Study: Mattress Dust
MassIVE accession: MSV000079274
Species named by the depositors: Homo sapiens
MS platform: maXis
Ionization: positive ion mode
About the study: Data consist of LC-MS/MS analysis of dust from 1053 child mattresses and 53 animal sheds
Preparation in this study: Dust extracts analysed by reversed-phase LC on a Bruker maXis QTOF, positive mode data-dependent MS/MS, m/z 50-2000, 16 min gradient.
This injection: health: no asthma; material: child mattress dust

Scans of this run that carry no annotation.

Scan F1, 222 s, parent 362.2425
mz = 362.242 height = 100

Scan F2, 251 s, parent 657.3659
mz = 657.367 height = 100

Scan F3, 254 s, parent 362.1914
mz = 177.110 height = 43 / mz = 362.192 height = 100

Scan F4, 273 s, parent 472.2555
mz = 240.106 height = 6 / mz = 469.248 height = 7 / mz = 469.751 height = 8 / mz = 472.255 height = 100

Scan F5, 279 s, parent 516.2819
mz = 144.075 height = 11 / mz = 337.175 height = 5 / mz = 513.278 height = 7 / mz = 513.768 height = 11 / mz = 514.273 height = 6 / mz = 516.281 height = 100

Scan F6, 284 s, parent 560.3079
mz = 133.083 height = 10 / mz = 144.077 height = 7 / mz = 557.800 height = 6 / mz = 558.290 height = 5 / mz = 560.308 height = 100

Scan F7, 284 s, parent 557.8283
mz = 133.086 height = 57 / mz = 144.075 height = 100 / mz = 166.085 height = 50 / mz = 177.112 height = 41

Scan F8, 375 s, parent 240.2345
mz = 95.083 height = 9 / mz = 109.102 height = 6 / mz = 170.160 height = 5 / mz = 183.173 height = 20 / mz = 192.909 height = 6 / mz = 240.231 height = 100

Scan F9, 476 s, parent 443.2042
mz = 142.938 height = 18 / mz = 363.246 height = 7 / mz = 443.205 height = 100

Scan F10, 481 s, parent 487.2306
mz = 142.936 height = 12 / mz = 367.275 height = 17 / mz = 383.152 height = 8 / mz = 401.164 height = 10 / mz = 419.177 height = 10 / mz = 437.188 height = 11 / mz = 487.231 height = 100

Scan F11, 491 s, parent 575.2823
mz = 133.081 height = 4 / mz = 455.334 height = 10 / mz = 456.332 height = 6 / mz = 495.324 height = 4 / mz = 575.283 height = 100

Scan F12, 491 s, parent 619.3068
mz = 177.111 height = 4 / mz = 499.363 height = 11 / mz = 500.363 height = 5 / mz = 619.309 height = 100

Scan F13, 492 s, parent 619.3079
mz = 133.084 height = 2 / mz = 499.359 height = 9 / mz = 500.362 height = 4 / mz = 539.343 height = 2 / mz = 619.309 height = 100

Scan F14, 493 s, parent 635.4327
mz = 133.081 height = 5 / mz = 177.113 height = 5 / mz = 221.142 height = 5 / mz = 339.161 height = 4 / mz = 553.305 height = 6 / mz = 556.441 height = 4 / mz = 635.433 height = 100

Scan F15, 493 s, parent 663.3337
mz = 543.383 height = 5 / mz = 544.387 height = 3 / mz = 545.390 height = 2 / mz = 663.335 height = 100

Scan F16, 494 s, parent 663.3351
mz = 543.388 height = 5 / mz = 544.394 height = 2 / mz = 561.405 height = 2 / mz = 562.390 height = 1 / mz = 563.403 height = 1 / mz = 663.334 height = 100

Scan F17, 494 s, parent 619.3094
mz = 499.357 height = 9 / mz = 500.368 height = 3 / mz = 619.309 height = 100

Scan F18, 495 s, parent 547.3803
mz = 133.084 height = 4 / mz = 547.381 height = 100

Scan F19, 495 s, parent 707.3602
mz = 587.413 height = 4 / mz = 605.427 height = 3 / mz = 606.422 height = 4 / mz = 607.424 height = 3 / mz = 707.360 height = 100

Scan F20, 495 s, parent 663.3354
mz = 543.386 height = 8 / mz = 544.376 height = 3 / mz = 561.396 height = 3 / mz = 663.335 height = 100

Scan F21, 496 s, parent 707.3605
mz = 587.413 height = 6 / mz = 605.417 height = 3 / mz = 607.430 height = 4 / mz = 707.360 height = 100

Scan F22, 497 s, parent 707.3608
mz = 606.422 height = 3 / mz = 707.360 height = 100

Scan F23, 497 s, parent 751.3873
mz = 649.446 height = 7 / mz = 751.388 height = 100

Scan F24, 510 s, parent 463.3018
mz = 111.040 height = 6 / mz = 337.165 height = 5 / mz = 415.176 height = 5 / mz = 433.193 height = 6 / mz = 463.302 height = 100

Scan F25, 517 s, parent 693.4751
mz = 693.475 height = 100

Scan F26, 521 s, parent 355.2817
mz = 148.089 height = 5 / mz = 230.138 height = 6 / mz = 283.258 height = 9 / mz = 324.321 height = 6 / mz = 353.352 height = 100 / mz = 355.282 height = 28

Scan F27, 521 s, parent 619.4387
mz = 619.440 height = 100

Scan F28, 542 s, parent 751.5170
mz = 711.970 height = 6 / mz = 751.516 height = 100

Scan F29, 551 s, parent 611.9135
mz = 133.085 height = 100 / mz = 144.075 height = 59 / mz = 166.089 height = 24 / mz = 199.092 height = 24 / mz = 221.140 height = 19 / mz = 333.189 height = 30 / mz = 377.216 height = 43

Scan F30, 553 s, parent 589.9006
mz = 89.055 height = 36 / mz = 133.084 height = 86 / mz = 144.073 height = 43 / mz = 177.113 height = 100 / mz = 221.140 height = 45 / mz = 289.162 height = 52 / mz = 333.187 height = 58 / mz = 377.216 height = 87
